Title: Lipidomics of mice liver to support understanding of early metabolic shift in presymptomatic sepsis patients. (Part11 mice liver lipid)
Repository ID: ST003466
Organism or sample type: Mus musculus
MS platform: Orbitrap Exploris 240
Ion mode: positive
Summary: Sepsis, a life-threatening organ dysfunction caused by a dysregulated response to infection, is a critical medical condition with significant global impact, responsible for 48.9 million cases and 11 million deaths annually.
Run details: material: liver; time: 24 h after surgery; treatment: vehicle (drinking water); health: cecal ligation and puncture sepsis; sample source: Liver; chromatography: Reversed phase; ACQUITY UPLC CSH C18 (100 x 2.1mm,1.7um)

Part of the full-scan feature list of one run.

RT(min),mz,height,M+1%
11.12,1072.235,2.1e5,96
11.13,802.623,1.9e5,-
11.15,1044.204,5.7e5,101
11.15,807.573,3.5e5,-
11.15,1101.265,1.9e5,99
11.17,800.617,1.4e6,51
11.18,806.569,7.0e5,-
11.22,540.454,7.1e5,42
11.37,855.150,1.8e5,86
11.38,862.251,4.3e5,77
11.40,712.289,3.1e5,70
11.42,770.606,2.3e5,46
11.47,772.621,2.5e5,-
11.50,681.476,3.9e5,-
11.51,796.622,7.3e5,50
11.51,999.636,1.5e5,75
11.52,862.632,1.7e5,61
11.54,782.569,7.1e5,50
11.54,714.603,2.2e5,46
11.54,985.236,2.0e5,92
11.55,686.572,1.4e6,47
11.55,700.588,6.4e5,49
11.57,984.236,2.0e5,-
11.60,766.611,1.7e5,59
11.60,774.253,1.7e5,75
11.64,822.597,1.9e5,61
11.66,663.454,8.7e5,49
11.67,214.918,2.6e5,-
11.67,702.543,1.6e5,-
11.69,794.569,8.2e5,56
11.71,792.551,2.3e5,49
11.74,1045.204,4.0e5,94
11.76,712.588,6.3e5,50
11.77,1044.203,3.9e5,-
11.82,684.557,8.9e5,45
11.82,689.512,7.3e5,44
11.82,705.486,5.9e5,51
11.87,774.538,1.6e5,59
11.88,752.559,1.7e6,49
11.95,863.635,1.1e6,-
11.98,772.621,1.5e6,52
11.98,864.640,4.1e5,-
11.98,781.620,1.7e5,-
12.00,778.576,2.6e5,-
12.02,782.570,1.2e6,50
12.05,985.237,8.1e5,88
12.06,984.237,8.0e5,-
12.06,1012.268,4.5e5,-
12.06,1014.267,4.0e5,-
12.08,301.216,1.7e5,-
12.09,539.446,1.6e5,-
12.10,908.238,2.9e5,85
12.12,1013.269,4.4e5,-
12.12,1015.267,2.4e5,-
12.17,1044.203,4.3e5,98
12.21,618.546,2.3e5,-
12.21,740.265,1.9e5,66
12.21,267.211,1.9e5,25
12.24,523.451,7.1e5,40
12.24,646.577,3.2e5,50
12.24,273.221,1.6e5,25
12.25,610.221,1.7e5,-
12.45,728.559,5.1e5,48
12.45,632.561,1.7e5,-
12.46,792.629,2.0e5,-
12.46,413.786,1.8e5,-
12.47,655.470,1.6e6,44
12.47,662.572,8.5e5,45
12.47,611.444,2.7e5,41
12.47,873.572,2.2e5,-
12.47,668.262,2.2e5,62
12.48,595.470,1.1e6,41
12.48,541.461,4.6e5,42
12.48,933.324,2.2e5,89
12.49,948.360,4.9e5,95
12.49,878.586,1.9e5,64
12.50,676.588,4.2e5,-
12.50,872.568,4.1e5,-
12.50,833.650,2.0e5,37
12.51,768.553,9.8e5,47
12.51,785.653,7.3e5,-
12.51,920.330,6.9e5,86
12.51,760.584,5.1e5,38
12.51,788.521,3.3e5,42
12.51,826.574,2.5e5,-
12.51,788.692,2.4e5,-
12.51,836.617,2.4e5,-
12.51,203.086,2.0e5,-
12.51,750.547,1.8e5,-
12.51,754.575,1.7e5,-
12.51,808.587,1.6e5,-
12.51,744.551,1.6e5,64
12.52,202.078,9.2e5,14
12.52,758.570,4.2e5,63
12.52,826.631,2.7e5,-
12.52,940.556,2.5e5,61
12.53,898.295,3.4e5,-
12.53,677.591,1.9e5,-
12.54,786.656,3.8e5,-
12.60,964.300,2.0e5,-
12.61,908.238,1.2e6,81
12.61,540.452,3.4e5,-
12.61,965.302,2.4e5,76
12.62,282.905,3.2e5,-
12.70,1012.268,5.0e5,-
12.70,350.892,2.7e5,-
12.71,1040.299,6.2e5,92
12.72,1026.282,1.6e5,-
12.73,987.236,8.0e5,-
12.73,989.241,1.7e5,-
12.74,796.585,8.9e5,52
12.74,1013.269,4.7e5,94
12.74,718.295,4.0e5,36
12.74,1027.283,1.8e5,82
12.75,682.487,1.6e5,-
12.76,665.510,4.2e5,-
12.79,660.556,5.9e5,46
12.82,770.569,1.8e5,49
12.83,588.533,5.7e5,-
12.83,666.514,2.0e5,-
12.84,820.585,3.1e5,51
12.85,548.540,4.8e5,45
12.87,566.551,9.3e5,41
12.87,639.640,3.2e5,43
12.87,589.536,2.2e5,22
12.88,838.632,1.7e6,54
12.93,865.651,1.8e5,33
12.99,538.519,1.6e5,-
13.00,1005.166,1.6e5,89
13.03,988.235,4.9e5,-
13.03,730.575,4.7e5,43
13.03,220.935,1.6e5,-
13.04,1012.268,6.0e5,97
13.04,1073.235,2.0e5,-
13.04,1026.283,1.9e5,96
13.05,1101.264,2.1e5,-
13.05,1072.233,1.6e5,-
13.06,908.239,2.4e5,90
13.06,1103.266,1.8e5,72
13.09,666.603,6.8e5,49
13.09,313.274,4.8e5,-
13.09,677.466,4.2e5,49
13.09,864.648,3.4e5,-
13.09,761.810,2.1e5,-
13.09,331.248,1.7e5,-
13.10,1208.002,1.3e6,82
13.10,593.514,3.4e5,56
13.10,745.454,2.5e5,-
13.10,683.483,1.9e5,-
13.10,1192.317,1.7e5,96
13.10,624.557,1.6e5,-
13.11,575.503,6.7e5,39
13.11,730.537,2.7e5,-
13.11,484.385,2.2e5,-
13.11,751.556,1.8e5,-
13.11,992.737,1.6e5,-
13.12,667.176,1.6e6,55
13.12,724.536,2.6e5,-
13.12,558.422,1.9e5,-
13.12,1068.045,1.9e5,-
13.12,824.653,1.9e5,-
13.12,846.231,1.6e5,-
13.13,758.226,9.1e5,-
13.13,759.227,8.7e5,-
13.13,802.284,3.1e5,-
13.13,651.145,2.7e5,-
13.13,361.366,2.5e5,-
13.13,424.364,2.4e5,-
13.13,408.369,1.7e5,-
13.14,757.226,1.1e6,-
13.14,798.592,3.8e5,-
13.15,787.668,1.5e6,58
13.15,783.449,8.9e5,-
13.15,841.653,7.5e5,-
13.15,468.389,4.4e5,-
13.15,738.046,4.2e5,-
13.15,304.300,3.5e5,-
13.16,761.652,1.2e6,60
13.16,770.566,1.0e6,-
13.16,299.062,8.6e5,-
13.16,709.023,7.5e5,-
13.16,778.577,6.7e5,-
13.16,482.405,6.6e5,-
13.16,813.598,5.2e5,-
13.16,394.352,4.4e5,-
13.16,720.872,4.4e5,-
13.17,1113.332,1.6e6,-
13.17,1073.459,1.5e6,-
13.17,1074.155,1.4e6,-
13.17,1095.236,1.4e6,50
13.17,810.597,1.3e6,48
13.17,1038.268,1.3e6,97
13.17,1093.236,1.2e6,85
13.17,780.072,1.2e6,-
13.17,1099.320,1.1e6,-
13.17,749.550,1.1e6,-
13.17,796.086,9.6e5,-
13.17,808.589,9.5e5,-
13.17,704.519,9.3e5,-
13.17,834.613,9.0e5,-
13.17,772.571,8.1e5,-
13.17,1037.267,8.0e5,-
13.17,726.533,7.9e5,71
13.17,778.618,7.6e5,-
13.17,821.604,7.4e5,-
13.17,355.070,7.0e5,-
13.17,765.185,7.0e5,-
13.17,792.832,6.8e5,-
13.17,803.715,6.7e5,-
13.17,752.806,6.6e5,-
13.17,800.087,6.3e5,-
13.17,820.603,6.3e5,-
13.17,371.101,6.2e5,-
13.17,770.942,6.2e5,-
13.17,765.063,6.1e5,131
13.17,735.874,5.9e5,-
13.17,710.238,5.8e5,-
13.17,750.928,5.5e5,-
13.17,869.644,5.4e5,-
13.17,1134.254,5.4e5,-
13.17,905.659,5.4e5,-
13.17,756.635,4.8e5,-
13.17,714.527,4.7e5,-
13.17,816.596,4.4e5,-
13.17,731.534,4.1e5,-
13.17,684.202,3.7e5,-
13.17,556.441,3.7e5,-
13.19,836.616,1.8e6,43
13.19,203.086,1.5e6,-
13.19,840.650,1.4e6,-
13.19,809.593,1.1e6,-
13.19,846.636,1.1e6,60
13.19,359.028,1.0e6,-
13.19,762.564,9.9e5,-
13.19,763.562,8.5e5,-
13.19,660.489,8.2e5,-
13.19,789.079,7.7e5,50
13.19,816.224,7.3e5,-
13.19,719.032,6.9e5,-
13.19,743.048,6.8e5,-
13.19,741.548,6.2e5,-
13.19,857.634,5.8e5,-
13.19,1027.281,5.7e5,-
13.19,796.211,5.6e5,-
13.19,701.524,5.5e5,-
13.19,776.574,5.2e5,-
13.19,787.078,5.0e5,-
13.19,782.076,4.5e5,-
13.19,716.526,4.3e5,-
13.19,798.921,3.6e5,123
13.19,681.844,3.5e5,-
13.20,600.535,1.6e6,-
13.20,541.462,1.4e6,36
13.20,967.210,1.1e6,74
13.20,768.557,1.0e6,-
13.20,782.572,9.2e5,-
13.20,803.590,9.0e5,-
13.20,750.218,8.4e5,84
13.20,592.566,8.3e5,43
13.20,752.558,7.2e5,-
13.20,579.417,6.9e5,-
13.20,767.564,6.8e5,-
13.20,1260.034,6.8e5,109
13.20,826.605,6.7e5,-
13.20,1136.254,6.1e5,68
13.20,798.754,5.9e5,76
13.20,851.622,5.1e5,-
13.20,770.818,4.9e5,-
13.20,785.462,4.7e5,-
13.20,759.894,4.6e5,182
13.21,1012.268,1.5e6,78
13.21,805.592,1.2e6,-
13.21,811.099,9.7e5,-
13.21,774.568,9.1e5,-
13.21,756.560,8.1e5,64
13.21,739.546,7.8e5,-
13.21,745.548,7.7e5,-
13.21,778.915,7.1e5,-
13.21,794.457,6.6e5,-
13.21,625.237,6.5e5,-
13.21,267.211,5.5e5,-
13.21,764.895,5.5e5,-
13.21,1096.811,5.1e5,-
13.21,773.589,4.8e5,-
13.21,720.535,4.2e5,-
13.21,570.458,3.7e5,-
13.22,723.532,1.0e6,-
13.22,624.236,9.9e5,-
13.22,788.955,9.3e5,-
13.22,774.450,9.0e5,-
13.22,892.661,6.8e5,-
13.22,807.094,6.7e5,96
13.22,784.578,6.6e5,98
13.22,740.547,6.5e5,-
13.22,769.068,6.4e5,129
13.22,735.543,6.4e5,-
13.22,779.948,6.2e5,-
13.22,733.540,5.9e5,-
13.22,746.888,5.7e5,-
13.22,730.541,5.6e5,-
13.22,781.452,5.2e5,-
13.22,788.831,4.9e5,-
13.22,792.707,4.9e5,-
13.22,768.693,4.9e5,-
13.22,438.379,4.6e5,-
13.22,718.535,4.6e5,-
13.22,725.978,4.5e5,-
13.22,814.349,4.5e5,-
13.22,813.097,3.7e5,-
13.23,618.582,1.2e6,47
13.23,640.564,7.7e5,53
13.23,807.218,6.8e5,-
13.23,776.075,6.6e5,-
13.23,819.851,6.5e5,-
13.23,768.815,5.6e5,-
13.23,1060.257,4.9e5,-
13.23,825.608,4.4e5,-
13.23,526.431,4.3e5,-
13.23,775.949,4.1e5,-
13.24,806.968,6.7e5,-
13.24,794.582,5.9e5,-
13.24,808.846,5.7e5,-
13.24,827.106,5.3e5,-
13.24,827.232,5.0e5,-
13.24,852.500,4.9e5,-
13.24,892.866,4.7e5,-
13.24,1126.084,3.7e5,-
13.24,829.108,3.2e5,-
13.25,801.590,8.8e5,-
13.25,785.328,7.4e5,-
13.25,783.327,7.2e5,-
13.25,832.611,6.7e5,-
13.25,799.839,5.6e5,-
13.25,861.631,5.5e5,-
13.25,798.088,5.5e5,-
13.25,814.223,4.8e5,-
13.25,763.440,4.4e5,-
13.25,854.626,4.2e5,-
13.25,777.948,4.2e5,-
13.25,1125.833,3.8e5,-
13.25,841.742,3.6e5,-
13.26,783.203,5.6e5,-
13.26,784.244,5.1e5,-
13.26,756.445,5.1e5,-
13.26,771.569,5.0e5,63
13.26,720.870,4.3e5,-
13.26,854.377,3.9e5,-
13.26,665.512,3.9e5,-
13.26,839.992,3.6e5,-
13.26,755.110,3.6e5,-
13.26,790.834,3.5e5,-
13.26,766.451,3.5e5,-
13.26,732.429,3.4e5,-
13.26,1140.593,3.3e5,-
13.26,805.216,3.3e5,-
13.26,934.684,3.1e5,-
13.27,761.559,8.2e5,-
13.27,751.556,7.0e5,71
13.27,774.246,6.9e5,-
13.27,822.602,6.5e5,-
13.27,805.342,6.4e5,-
13.27,817.603,6.2e5,113
13.27,790.460,6.0e5,63
13.27,779.242,6.0e5,-
13.27,818.563,5.9e5,-
13.27,801.467,5.8e5,-
13.27,848.746,5.1e5,-
13.27,755.001,4.8e5,-
13.27,743.434,4.6e5,-
13.27,740.217,4.3e5,-
13.27,753.112,4.2e5,103
13.27,1103.266,4.1e5,-
13.27,817.726,3.8e5,-
13.27,784.954,3.3e5,-
13.27,660.556,3.2e5,-
13.27,745.327,2.9e5,-
13.27,1038.769,2.8e5,-
13.28,849.600,1.6e6,59
13.28,872.680,1.1e6,68
13.28,759.565,8.8e5,-
13.28,785.581,8.6e5,-
13.28,790.583,8.2e5,-
13.28,813.684,7.1e5,-
13.28,812.597,6.9e5,-
13.28,863.634,6.9e5,-
13.28,805.095,6.7e5,-
13.28,766.236,6.5e5,107
13.28,886.694,6.5e5,75
13.28,812.349,6.4e5,-
13.28,763.007,6.2e5,-
13.28,817.978,5.9e5,-
13.28,779.454,5.8e5,-
13.28,751.664,5.8e5,-
13.28,797.712,5.7e5,-
13.28,763.117,5.7e5,-
13.28,816.100,5.4e5,-
13.28,812.720,5.3e5,-
13.28,762.895,5.2e5,-
13.28,843.494,5.2e5,-
13.28,814.098,5.1e5,-
